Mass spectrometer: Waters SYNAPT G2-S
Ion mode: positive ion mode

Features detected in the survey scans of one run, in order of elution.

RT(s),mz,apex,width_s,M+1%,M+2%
282,279.864,3.4e2,72,-,-
282,195.087,3.3e2,40,-,-
286,191.941,1.9e3,96,-,-
286,177.055,1.6e3,23,-,-
286,203.107,1.4e3,23,-,-
286,218.928,1.3e3,101,-,-
286,153.019,1.3e3,23,-,-
286,427.157,1.0e3,40,-,-
286,227.884,6.6e2,84,-,-
286,425.177,3.4e2,20,-,-
290,328.211,1.4e3,20,-,-
290,349.094,1.2e3,20,-,-
290,449.142,1.2e3,16,-,-
290,236.939,1.2e3,109,-,-
290,184.886,4.6e2,59,-,-
290,288.920,4.6e2,60,-,-
290,413.175,3.9e2,40,-,-
290,261.113,3.5e2,25,-,-
290,177.958,2.6e2,64,-,-
293,300.123,1.4e3,20,-,-
293,289.102,1.3e3,33,-,-
293,191.107,9.7e2,15,-,-
293,465.142,8.2e2,28,-,-
293,271.206,6.7e2,15,-,-
293,173.096,5.6e2,23,-,-
293,196.913,5.3e2,76,-,-
293,371.204,4.1e2,33,-,-
293,481.131,2.8e2,28,-,-
298,235.169,1.4e3,23,-,-
298,112.956,1.2e3,173,-,-
298,220.934,3.8e2,64,-,-
298,247.893,3.5e2,48,-,-
298,316.211,2.9e2,28,-,-
298,101.940,2.5e2,40,-,-
298,143.958,2.4e2,20,-,-
301,250.900,1.3e3,149,-,-
301,305.147,1.1e3,16,-,-
301,102.014,1.1e3,109,-,-
301,399.162,1.0e3,28,-,-
301,117.935,9.4e2,169,-,-
301,181.933,9.1e2,81,-,-
301,286.921,6.8e2,113,-,-
301,149.024,6.7e2,36,-,-
301,193.131,3.7e2,68,-,-
301,130.009,3.6e2,59,-,-
301,223.907,3.1e2,64,-,-
301,357.842,2.5e2,51,-,-
306,208.944,1.8e3,92,-,-
306,455.188,1.7e3,28,-,-
306,167.918,1.7e3,161,-,-
306,309.937,7.8e2,121,-,-
306,131.050,4.7e2,20,-,-
306,290.858,4.2e2,61,-,-
306,270.906,4.1e2,40,-,-
306,222.960,4.1e2,76,-,-
306,201.888,4.0e2,64,-,-
306,266.915,3.5e2,76,-,-
306,135.993,3.2e2,40,-,-
306,282.221,2.9e2,59,-,-
310,245.894,1.9e3,96,-,-
310,130.967,1.2e3,108,-,-
310,214.918,1.2e3,81,-,-
310,288.217,1.1e3,15,-,-
310,229.122,1.1e3,13,-,-
310,209.940,1.0e3,92,-,-
310,191.933,6.3e2,40,-,-
310,261.132,5.4e2,59,-,-
310,179.917,4.2e2,71,-,-
310,415.191,3.0e2,28,-,-
310,114.964,2.5e2,25,-,-
310,189.090,2.1e2,31,-,-
314,425.141,1.6e3,15,-,-
314,125.987,1.3e3,301,-,-
314,141.959,7.0e2,96,-,-
314,245.076,7.0e2,40,-,-
314,142.967,6.9e2,144,-,-
314,254.024,6.7e2,28,-,-
314,131.951,5.5e2,53,-,-
314,107.049,5.0e2,28,-,-
314,149.907,4.5e2,121,-,-
314,287.919,4.3e2,48,-,-
314,115.039,3.7e2,31,-,-
314,216.941,3.6e2,71,-,-
314,309.084,2.8e2,64,-,-
314,171.100,2.6e2,33,-,-
314,192.940,2.5e2,40,-,-
314,129.015,2.4e2,33,-,-
314,207.986,2.1e2,43,-,-
318,163.076,1.7e3,16,-,-
318,195.102,1.6e3,16,-,-
318,113.987,1.5e3,23,-,-
318,407.130,1.3e3,40,-,-
318,209.928,5.7e2,76,-,-
318,166.959,4.8e2,124,-,-
318,410.149,4.1e2,23,-,-
318,454.211,3.1e2,63,-,-
321,331.208,5.7e2,33,-,-
321,116.951,2.2e2,25,-,-
326,151.923,1.2e3,134,-,-
326,220.113,3.7e2,88,-,-
326,193.917,3.0e2,79,-,-
326,174.128,2.5e2,23,-,-
329,144.993,1.4e3,81,-,-
329,114.971,7.3e2,96,-,-
329,469.207,4.3e2,16,-,-
329,373.147,3.4e2,23,-,-
334,103.956,4.7e2,121,-,-
334,308.148,2.3e2,20,-,-
338,187.127,3.4e2,44,-,-
342,126.972,1.4e3,220,-,-
342,269.135,1.3e3,16,-,-
342,152.986,1.2e3,62,-,-
346,437.141,1.9e3,12,-,-
346,203.107,1.5e3,15,-,-
349,117.071,1.6e3,58,-,-
349,423.162,1.2e3,32,-,-
354,151.076,1.7e3,25,-,-
354,225.109,1.5e3,24,-,-
354,459.183,1.4e3,25,-,-
354,309.131,1.3e3,45,-,-
354,245.115,8.6e2,24,-,-
354,555.277,8.5e2,20,-,-
354,449.140,7.1e2,20,-,-
354,525.231,5.2e2,37,-,-
358,477.170,1.5e3,12,-,-
363,221.153,1.8e3,63,-,-
363,478.264,1.7e3,29,-,-
363,471.219,1.6e3,62,-,-
363,401.178,1.2e3,29,-,-
363,427.127,9.4e2,37,-,-
363,236.168,8.5e2,90,-,-
363,523.212,7.7e2,41,-,-
366,235.093,2.0e3,17,-,-
366,397.255,1.4e3,29,-,-
366,217.123,1.4e3,33,-,-
366,317.211,1.1e3,74,-,-
366,259.131,1.0e3,29,-,-
366,177.091,7.7e2,29,-,-
371,109.102,1.6e3,70,-,-
371,447.162,1.5e3,34,-,-
371,325.128,1.4e3,25,-,-
371,141.019,7.6e2,49,-,-
375,305.137,1.9e3,20,-,-
375,107.086,1.8e3,70,-,-
375,118.066,1.7e3,58,-,-
375,149.133,1.6e3,78,-,-
375,319.162,1.5e3,20,-,-
375,343.155,8.6e2,58,-,-
375,351.178,8.3e2,75,-,-
375,367.210,8.2e2,17,-,-
375,325.198,7.7e2,73,-,-
375,579.212,7.5e2,29,-,-
378,309.167,1.8e3,78,-,-
378,395.240,1.8e3,58,-,-
378,157.102,1.7e3,24,-,-
378,119.086,1.7e3,75,-,-
378,511.214,1.6e3,33,-,-
378,383.167,1.5e3,17,-,-
378,143.086,1.5e3,53,-,-
378,175.149,1.4e3,82,-,-
378,129.069,1.3e3,78,-,-
378,203.143,1.3e3,53,-,-
378,425.176,1.2e3,53,-,-
378,189.127,1.1e3,54,-,-
378,397.182,9.9e2,34,-,-
378,251.163,9.3e2,46,-,-
378,155.086,9.0e2,25,-,-
378,379.175,8.0e2,34,-,-
383,147.081,1.9e3,46,-,-
383,441.172,1.4e3,24,-,-
383,310.163,1.4e3,29,-,-
383,389.193,1.4e3,22,-,-
383,249.147,1.3e3,58,-,-
383,305.172,1.3e3,53,-,-
383,414.268,8.3e2,93,-,-
387,411.235,1.9e3,20,-,-
387,229.158,1.5e3,37,-,-
387,303.159,1.5e3,29,-,-
387,509.235,1.5e3,69,-,-
387,363.178,1.4e3,63,-,-
387,163.112,1.2e3,63,-,-
387,179.143,1.2e3,58,-,-
387,185.133,1.2e3,83,-,-
387,205.122,1.2e3,75,-,-
387,307.153,1.1e3,66,-,-
387,367.172,9.6e2,42,-,-
387,438.181,7.9e2,37,-,-
387,361.161,6.2e2,49,-,-
392,551.243,1.7e3,41,-,-
392,247.169,1.5e3,46,-,-
392,343.138,1.5e3,33,-,-
392,245.153,1.5e3,63,-,-
392,261.147,1.4e3,74,-,-
392,391.209,1.3e3,73,-,-
392,337.162,1.3e3,49,-,-
392,135.081,1.2e3,66,-,-
392,303.156,1.1e3,58,-,-
392,377.194,1.0e3,74,-,-
392,325.161,1.0e3,29,-,-
392,333.205,1.0e3,54,-,-
392,289.215,9.3e2,49,-,-
392,375.213,8.3e2,78,-,-
392,557.291,7.6e2,37,-,-
392,423.200,7.6e2,34,-,-
392,435.236,7.6e2,58,-,-
392,273.147,7.4e2,34,-,-
395,353.194,1.8e3,45,-,-
395,249.185,1.5e3,58,-,-
395,339.177,1.4e3,81,-,-
395,291.157,9.6e2,75,-,-
400,263.163,1.9e3,49,-,-
400,219.138,1.6e3,79,-,-
400,235.169,1.6e3,78,-,-
400,307.188,1.3e3,45,-,-
400,275.200,1.3e3,69,-,-
400,201.127,1.2e3,63,-,-
400,207.137,1.1e3,46,-,-
400,446.290,9.5e2,17,-,-
404,379.246,1.9e3,20,-,-
404,175.112,1.7e3,17,-,-
404,467.188,1.2e3,78,-,-
404,299.199,1.1e3,54,-,-
404,301.142,1.1e3,20,-,-
404,261.184,1.0e3,57,-,-
404,525.265,9.4e2,34,-,-
404,227.179,7.7e2,74,-,-
407,337.252,1.9e3,24,-,-
407,495.220,1.7e3,42,-,-
407,393.225,1.5e3,61,-,-
407,382.259,1.2e3,51,-,-
407,379.210,1.1e3,29,-,-
407,563.352,9.6e2,16,-,-
407,545.342,9.2e2,29,-,-
407,166.084,7.4e2,45,-,-
412,323.183,2.0e3,74,-,-
412,463.189,1.5e3,25,-,-
412,426.191,1.5e3,41,-,-
412,537.265,1.3e3,61,-,-
412,431.298,1.3e3,24,-,-
412,547.358,8.1e2,29,-,-
412,251.201,6.0e2,22,-,-
416,365.194,1.7e3,25,-,-
416,519.254,1.6e3,22,-,-
416,309.205,1.5e3,41,-,-
416,377.229,1.5e3,53,-,-
416,409.219,1.4e3,74,-,-
416,347.184,1.3e3,58,-,-
416,541.298,1.2e3,17,-,-
416,305.247,9.1e2,25,-,-
416,501.202,9.0e2,37,-,-
416,427.229,8.5e2,32,-,-
416,319.227,7.4e2,44,-,-
416,429.242,7.2e2,29,-,-
416,463.231,6.9e2,32,-,-
416,453.247,6.4e2,33,-,-
416,287.163,5.4e2,66,-,-
416,521.235,5.2e2,32,-,-
420,173.133,1.6e3,86,-,-
420,215.179,1.6e3,34,-,-
420,563.280,1.6e3,29,-,-
420,233.154,1.5e3,74,-,-
420,263.200,1.1e3,36,-,-
420,337.197,1.1e3,25,-,-
420,351.213,8.4e2,65,-,-
420,321.256,8.2e2,25,-,-
420,291.232,8.1e2,20,-,-
420,381.154,7.6e2,17,-,-
420,373.198,6.7e2,41,-,-
420,333.168,6.6e2,62,-,-
420,291.193,6.6e2,41,-,-
424,483.251,1.3e3,37,-,-
424,324.156,1.1e3,24,-,-
424,491.225,6.7e2,41,-,-
424,467.261,5.7e2,29,-,-
429,289.177,1.9e3,25,-,-
429,323.145,1.8e3,49,-,-
429,308.207,1.2e3,15,-,-
429,493.242,9.9e2,52,-,-
429,267.155,8.4e2,20,-,-
429,525.301,8.0e2,28,-,-
429,557.231,7.7e2,17,-,-
429,479.262,7.5e2,25,-,-
429,301.139,5.5e2,25,-,-
429,279.194,5.4e2,28,-,-
429,259.095,5.2e2,20,-,-
429,229.195,4.7e2,25,-,-
432,523.286,1.7e3,41,-,-
432,469.240,1.7e3,50,-,-
432,514.268,1.4e3,17,-,-
432,513.206,6.1e2,15,-,-
432,271.242,5.0e2,40,-,-
432,395.205,4.4e2,20,-,-
432,497.237,4.3e2,40,-,-
432,353.229,4.3e2,32,-,-
432,257.138,3.0e2,32,-,-
436,533.310,1.1e3,20,-,-
436,439.228,8.8e2,12,-,-
436,221.153,6.9e2,40,-,-
436,337.237,5.3e2,28,-,-
436,297.185,5.3e2,24,-,-
436,203.142,4.0e2,28,-,-
436,161.097,3.3e2,48,-,-
441,495.255,1.4e3,25,-,-
441,483.258,8.1e2,17,-,-
441,305.211,5.2e2,28,-,-
441,527.317,4.3e2,33,-,-
441,197.917,3.1e2,24,-,-
441,551.282,2.5e2,35,-,-
444,281.173,6.4e2,16,-,-
444,365.228,5.2e2,24,-,-
444,109.102,4.8e2,32,-,-
444,214.917,3.0e2,48,-,-
449,149.024,7.1e2,20,-,-
449,471.252,6.1e2,21,-,-
449,533.230,4.3e2,28,-,-
449,495.290,4.2e2,36,-,-
452,493.276,1.9e3,20,-,-
452,537.302,1.1e3,28,-,-
452,209.154,4.3e2,20,-,-
452,112.968,3.9e2,81,-,-
452,261.128,3.5e2,41,-,-
452,515.261,2.8e2,28,-,-
452,483.292,2.4e2,33,-,-
457,323.183,1.3e3,23,-,-
457,497.272,6.4e2,64,-,-
457,433.182,4.2e2,20,-,-
457,251.164,3.2e2,48,-,-
457,329.212,2.2e2,28,-,-
460,505.276,1.2e3,28,-,-
460,517.278,1.0e3,16,-,-
460,277.178,9.2e2,20,-,-
460,343.377,9.0e2,32,-,-
460,447.233,7.4e2,28,-,-
460,423.235,5.3e2,15,-,-
460,345.203,4.5e2,32,-,-
460,143.960,3.2e2,36,-,-
460,195.089,2.8e2,51,-,-
460,143.982,2.6e2,56,-,-
464,293.172,1.4e3,25,-,-
464,272.293,1.3e3,20,-,-
464,443.202,1.2e3,33,-,-
464,488.279,7.1e2,20,-,-
464,466.298,6.6e2,28,-,-
464,305.172,5.2e2,28,-,-
464,507.288,4.4e2,16,-,-
469,510.263,7.8e2,31,-,-
469,304.300,6.5e2,16,-,-
469,288.921,5.4e2,48,-,-
469,437.346,3.1e2,35,-,-
469,519.290,3.0e2,40,-,-
469,507.297,2.8e2,28,-,-
469,268.300,2.6e2,28,-,-
472,165.991,3.6e2,56,-,-
472,133.976,3.2e2,28,-,-
477,285.204,1.4e3,20,-,-
477,337.233,9.8e2,25,-,-
477,335.126,3.1e2,44,-,-
477,220.934,2.6e2,48,-,-
477,307.226,1.7e2,20,-,-
480,149.060,1.9e3,20,-,-
480,115.965,1.7e3,138,-,-
480,100.957,1.6e3,150,-,-
480,385.177,1.2e3,40,19,-
480,141.984,1.1e3,167,-,-
480,237.146,6.6e2,13,-,-
480,261.131,4.7e2,73,-,-
485,351.214,1.9e3,23,21,-
485,126.961,4.8e2,93,-,-
485,283.190,3.5e2,36,-,-
485,102.955,2.9e2,104,-,-
485,233.154,2.3e2,28,-,-
485,195.120,2.2e2,53,-,-
488,286.310,1.6e3,25,-,-
488,117.960,8.2e2,93,-,-
488,100.510,5.0e2,31,-,-
488,329.206,3.3e2,41,-,-
488,341.265,1.9e2,15,-,-
492,324.361,1.5e3,23,-,-
492,249.182,1.3e3,28,-,-
492,325.200,5.5e2,73,-,-
492,300.885,4.2e2,93,-,-
492,130.067,3.0e2,56,-,-
492,375.215,2.8e2,31,-,-
497,315.194,1.8e3,16,-,-
497,301.141,1.6e3,25,-,-
497,321.203,1.3e3,20,-,-
497,124.965,1.0e3,109,-,-
497,233.079,5.4e2,31,-,-
500,235.132,6.0e2,20,-,-
500,329.211,4.7e2,20,-,-
500,365.228,4.2e2,45,-,-
500,353.172,3.1e2,25,-,-
500,189.116,2.3e2,36,-,-
500,355.153,2.1e2,44,-,-
505,133.064,1.2e3,212,-,-
505,383.309,7.0e2,20,-,-
505,157.084,4.7e2,36,-,-
505,250.187,2.4e2,28,-,-
508,263.198,1.8e3,16,-,-
508,293.208,9.1e2,16,-,-
